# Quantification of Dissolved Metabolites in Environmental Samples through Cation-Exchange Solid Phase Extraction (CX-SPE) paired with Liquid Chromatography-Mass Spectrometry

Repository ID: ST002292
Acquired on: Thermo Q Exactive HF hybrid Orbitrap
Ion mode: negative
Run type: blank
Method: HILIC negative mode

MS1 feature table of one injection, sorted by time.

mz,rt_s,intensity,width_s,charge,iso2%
212.132,48,4.4e4,9,-,-
250.037,49,2.4e5,309,-,-
167.053,50,1.3e5,20,-,-
108.021,52,4.2e4,21,-,-
235.122,54,1.1e5,76,-,-
93.019,55,5.0e4,7,-,-
210.060,55,2.6e5,20,1,-
212.131,55,7.6e4,11,-,-
378.146,55,5.6e4,41,-,-
474.287,56,4.4e4,18,-,-
93.008,57,3.2e5,9,-,-
99.019,57,2.5e5,9,-,-
89.014,57,2.0e5,8,-,-
76.987,57,1.1e5,11,-,-
135.031,57,1.0e5,8,-,-
164.082,57,9.7e4,25,-,-
241.085,57,7.3e4,10,-,-
223.074,57,6.6e4,18,-,-
150.030,57,6.6e4,8,-,-
140.046,57,6.5e4,5,-,-
66.017,57,5.2e4,9,-,-
158.055,57,4.9e4,20,-,-
254.117,57,4.6e4,13,-,-
179.093,57,4.3e4,27,-,-
248.055,58,8.9e4,61,-,-
149.083,58,7.4e4,9,-,-
93.045,58,6.8e4,25,-,-
200.058,58,5.8e4,15,-,-
121.059,58,5.4e4,42,-,-
96.019,58,5.1e4,17,-,-
215.105,58,4.5e4,29,-,-
156.066,59,6.4e4,80,-,-
228.070,59,4.4e4,18,-,-
115.014,60,5.2e4,11,-,-
239.113,60,5.1e4,73,-,-
187.081,60,4.2e4,31,-,-
124.001,60,4.1e4,15,-,-
212.020,61,6.9e4,17,-,-
61.005,61,5.4e4,25,-,-
227.769,61,4.6e4,8,-,-
84.019,62,1.2e5,13,-,-
94.029,62,1.2e5,25,-,-
93.019,62,4.6e4,22,-,-
154.947,63,1.2e5,77,-,-
119.024,63,1.1e5,25,-,-
203.094,63,9.3e4,17,-,-
158.047,63,9.1e4,22,-,-
185.046,63,8.1e4,47,-,-
241.121,63,4.8e4,23,-,-
211.063,63,4.6e4,4,-,-
227.764,63,4.4e4,6,-,-
61.010,63,4.3e4,25,-,-
212.017,65,6.9e4,32,-,-
212.133,66,6.2e4,8,-,-
140.071,67,6.5e4,53,-,-
282.112,67,4.3e4,17,-,-
190.073,68,1.5e5,17,-,-
174.078,68,1.5e5,18,-,-
155.036,68,8.0e4,6,-,-
187.074,68,7.2e4,16,-,-
152.071,68,5.2e4,40,-,-
215.094,68,5.1e4,22,-,-
134.055,68,4.9e4,32,-,-
164.066,68,4.7e4,13,-,-
174.067,69,8.1e4,34,-,-
246.058,71,2.5e5,82,-,-
167.053,72,1.5e5,25,-,-
127.039,72,4.3e4,9,-,-
381.204,73,1.4e5,75,-,-
102.055,73,6.5e4,67,-,-
420.171,73,6.4e4,14,-,-
122.035,74,3.6e5,9,-,-
66.009,74,3.2e5,5,-,-
177.078,74,3.1e5,5,-,-
96.056,74,2.6e5,17,-,-
144.056,74,2.5e5,16,-,-
108.056,74,2.5e5,22,-,-
135.067,74,2.5e5,23,-,-
123.067,74,2.4e5,5,-,-
107.024,74,2.4e5,9,-,-
138.067,74,2.3e5,17,-,-
172.062,74,2.3e5,22,-,-
162.067,74,2.3e5,17,-,-
189.078,74,2.3e5,16,1,-
173.083,74,2.2e5,12,1,-
162.078,74,2.2e5,17,-,-
134.072,74,2.1e5,22,-,-
149.046,74,2.1e5,22,-,-
108.019,74,2.1e5,4,-,-
121.040,74,1.8e5,5,-,-
202.073,74,1.6e5,12,-,-
216.089,74,1.5e5,6,-,-
225.090,74,1.4e5,17,-,-
161.046,74,1.4e5,17,-,-
160.062,74,1.3e5,5,-,-
135.056,74,1.3e5,17,-,-
183.067,74,1.3e5,17,-,-
69.008,74,1.2e5,10,-,-
210.079,74,1.2e5,16,-,-
165.078,74,1.1e5,8,-,-
110.043,74,1.1e5,5,-,-
109.051,74,1.1e5,15,-,-
148.062,74,1.0e5,12,-,-
107.037,74,1.0e5,12,-,-
79.029,74,1.0e5,11,-,-
134.059,74,9.9e4,5,-,-
151.062,74,8.8e4,12,-,-
169.052,74,8.0e4,25,-,-
122.071,74,7.5e4,30,-,-
196.065,74,7.2e4,21,-,-
164.046,74,7.2e4,31,-,-
134.864,74,6.9e4,32,-,-
61.010,74,6.8e4,18,-,-
117.020,74,5.9e4,7,-,-
218.105,74,5.5e4,28,-,-
154.062,74,5.1e4,11,-,-
248.080,74,5.1e4,7,-,-
226.074,74,4.7e4,26,-,-
240.089,74,4.6e4,29,-,-
180.078,74,4.4e4,28,-,-
254.104,74,4.3e4,26,-,-
146.035,75,1.2e5,6,-,-
156.056,75,1.1e5,27,-,-
191.094,75,1.1e5,13,-,-
199.074,75,9.4e4,24,-,-
108.039,75,8.9e4,6,-,-
84.027,75,7.3e4,13,-,-
227.105,75,7.0e4,13,-,-
187.098,75,6.3e4,5,-,-
176.094,75,6.0e4,26,-,-
189.089,75,5.8e4,39,-,-
172.051,75,5.7e4,11,-,-
134.046,75,5.2e4,15,-,-
214.110,75,5.2e4,22,-,-
122.054,75,4.7e4,24,-,-
208.935,77,6.5e4,17,-,-
227.755,77,4.1e4,10,-,-
172.958,78,2.8e5,71,-,-
170.082,79,4.4e4,74,-,-
265.149,81,1.8e5,9,-,-
449.144,81,1.5e5,10,1,-
434.108,81,8.7e4,8,-,-
379.069,82,2.2e5,10,-,-
236.032,82,2.0e5,8,-,-
267.063,82,6.3e4,4,-,-
253.084,82,6.0e4,6,-,-
283.058,82,5.5e4,5,-,-
110.939,82,5.5e4,39,-,-
297.074,82,5.4e4,5,-,-
256.022,83,3.3e5,7,-,-
279.063,83,4.5e4,5,-,-
209.086,84,4.8e4,5,-,-
227.750,84,4.5e4,9,-,-
122.035,85,3.0e5,11,-,-
208.098,85,2.4e5,10,-,-
265.158,85,1.6e5,8,-,-
407.097,85,1.1e5,12,-,-
253.047,85,1.1e5,9,-,-
261.052,85,9.1e4,4,-,-
293.079,85,8.9e4,7,-,-
359.097,85,7.1e4,4,-,-
219.078,85,7.1e4,5,-,-
296.130,85,6.9e4,6,-,-
301.130,85,6.6e4,5,-,-
427.069,85,6.2e4,4,-,-
165.041,85,6.2e4,11,-,-
334.182,85,6.1e4,6,-,-
294.099,85,5.5e4,5,-,-
278.068,85,5.2e4,6,-,-
279.128,86,1.9e5,6,-,-
393.082,86,1.9e5,10,-,-
305.086,86,1.4e5,6,-,-
302.043,86,1.3e5,8,-,-
325.146,86,1.0e5,11,-,-
240.065,86,7.4e4,5,-,-
365.053,86,6.6e4,5,-,-
225.052,87,2.3e5,7,-,-
168.989,87,1.1e5,4,-,-
309.172,87,9.4e4,8,-,-
361.112,87,5.3e4,8,-,-
375.093,87,5.2e4,6,-,-
351.038,88,3.3e5,8,1,-
223.134,88,2.7e5,7,-,-
298.073,88,2.4e5,6,-,-
208.000,88,1.9e5,8,-,-
313.146,88,1.9e5,16,-,-
197.155,88,1.8e5,7,-,-
61.003,88,1.5e5,11,-,-
306.115,88,1.4e5,7,-,-
319.066,88,1.3e5,8,-,-
255.070,88,1.3e5,11,-,-
331.066,88,1.2e5,12,-,-
269.140,88,1.0e5,11,-,-
221.155,88,9.8e4,11,-,-
345.081,88,8.7e4,10,-,-
241.011,88,8.5e4,7,-,-
357.172,88,7.2e4,10,-,-
357.081,88,6.3e4,7,-,-
151.039,88,5.7e4,5,-,-
119.035,88,5.4e4,14,-,-
